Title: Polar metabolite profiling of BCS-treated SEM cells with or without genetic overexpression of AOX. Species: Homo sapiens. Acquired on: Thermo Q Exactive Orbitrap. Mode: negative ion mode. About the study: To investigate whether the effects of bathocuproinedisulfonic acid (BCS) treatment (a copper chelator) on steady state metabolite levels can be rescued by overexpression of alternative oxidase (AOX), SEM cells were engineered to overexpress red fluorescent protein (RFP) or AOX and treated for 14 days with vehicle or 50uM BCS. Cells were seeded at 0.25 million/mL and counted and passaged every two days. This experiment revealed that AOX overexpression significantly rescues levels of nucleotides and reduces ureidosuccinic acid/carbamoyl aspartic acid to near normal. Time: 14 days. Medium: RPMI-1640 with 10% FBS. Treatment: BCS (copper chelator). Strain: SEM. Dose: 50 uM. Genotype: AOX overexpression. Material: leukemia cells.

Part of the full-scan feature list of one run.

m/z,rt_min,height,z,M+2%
790.942,7.22,4.0e5,-,-
350.976,7.22,4.0e5,1,18
122.991,7.22,2.4e5,-,-
148.994,7.22,2.1e5,-,-
110.991,7.22,1.7e5,-,-
228.013,7.22,1.4e5,-,-
416.947,7.22,1.3e5,-,-
293.997,7.22,1.0e5,-,-
131.071,7.22,9.6e4,-,-
207.023,7.22,9.0e4,-,-
164.989,7.22,7.7e4,-,-
281.028,7.22,6.4e4,-,-
183.988,7.22,6.3e4,-,-
276.016,7.22,5.8e4,-,-
213.150,7.22,5.7e4,-,-
394.755,7.22,5.5e4,-,-
630.958,7.22,5.3e4,-,-
343.029,7.24,1.2e5,-,-
124.023,7.25,4.9e5,-,-
245.039,7.25,3.7e5,-,-
187.098,7.25,2.7e5,-,-
169.000,7.25,1.2e5,-,-
146.025,7.25,8.5e4,-,-
507.035,7.25,7.3e4,-,-
129.058,7.25,5.9e4,-,-
322.980,7.25,5.1e4,-,-
87.045,7.27,3.7e5,-,-
239.060,7.27,2.2e5,-,-
185.118,7.27,1.1e5,-,-
525.045,7.27,9.1e4,1,-
355.001,7.27,8.2e4,-,-
305.051,7.27,7.5e4,-,-
547.028,7.27,6.3e4,-,-
143.108,7.30,9.4e5,-,-
123.015,7.30,7.2e5,1,-
185.112,7.30,1.2e5,-,-
371.974,7.30,6.7e4,-,-
159.030,7.30,5.4e4,-,-
231.051,7.30,5.0e4,-,-
112.988,7.32,4.8e5,-,-
380.986,7.32,3.9e5,1,10
229.986,7.32,2.5e5,1,-
350.976,7.32,1.8e5,-,-
215.020,7.32,1.7e5,-,-
460.078,7.32,1.3e5,-,-
228.013,7.32,1.2e5,-,-
390.048,7.32,1.2e5,-,-
183.103,7.32,8.6e4,-,-
122.033,7.32,6.3e4,-,-
443.013,7.32,6.0e4,-,-
100.004,7.32,5.5e4,-,-
154.087,7.32,5.0e4,-,-
396.961,7.34,1.2e6,-,-
308.981,7.34,9.1e4,-,-
339.200,7.34,8.4e4,1,-
120.070,7.35,9.2e5,-,-
138.002,7.35,7.1e5,-,-
461.074,7.35,5.1e5,-,-
265.056,7.35,2.4e5,-,-
479.085,7.35,1.5e5,-,-
303.035,7.35,1.3e5,-,-
144.111,7.35,1.0e5,-,-
135.945,7.35,1.0e5,-,-
144.030,7.35,8.8e4,-,-
243.051,7.35,8.7e4,-,-
249.170,7.35,7.4e4,-,-
303.045,7.35,6.7e4,-,-
192.088,7.35,6.0e4,-,-
172.142,7.35,5.9e4,-,-
125.024,7.35,5.6e4,-,-
221.030,7.35,5.5e4,-,-
130.051,7.35,5.4e4,-,-
227.093,7.35,5.3e4,-,-
379.978,7.37,1.1e5,-,-
75.009,7.37,9.7e5,-,-
166.054,7.37,3.7e5,-,-
335.038,7.37,5.9e4,-,-
527.043,7.37,5.5e4,-,-
143.108,7.40,8.8e5,-,-
171.030,7.40,6.9e5,-,-
151.061,7.40,3.4e5,-,-
223.028,7.40,2.0e5,-,-
168.009,7.40,1.8e5,-,-
254.015,7.40,1.8e5,-,-
351.074,7.40,9.9e4,-,-
153.019,7.40,8.8e4,-,-
149.010,7.40,7.6e4,-,-
130.999,7.40,5.9e4,-,-
509.033,7.40,4.9e4,-,-
462.077,7.42,9.6e4,-,-
263.066,7.42,6.5e4,-,-
112.988,7.42,5.1e5,-,-
356.998,7.42,1.4e5,-,-
197.977,7.42,1.1e5,-,-
182.995,7.42,9.1e4,-,-
476.085,7.42,8.9e4,-,-
469.084,7.42,6.2e4,-,-
173.118,7.42,5.6e4,-,-
201.077,7.42,5.1e4,-,-
355.052,7.44,1.4e5,1,-
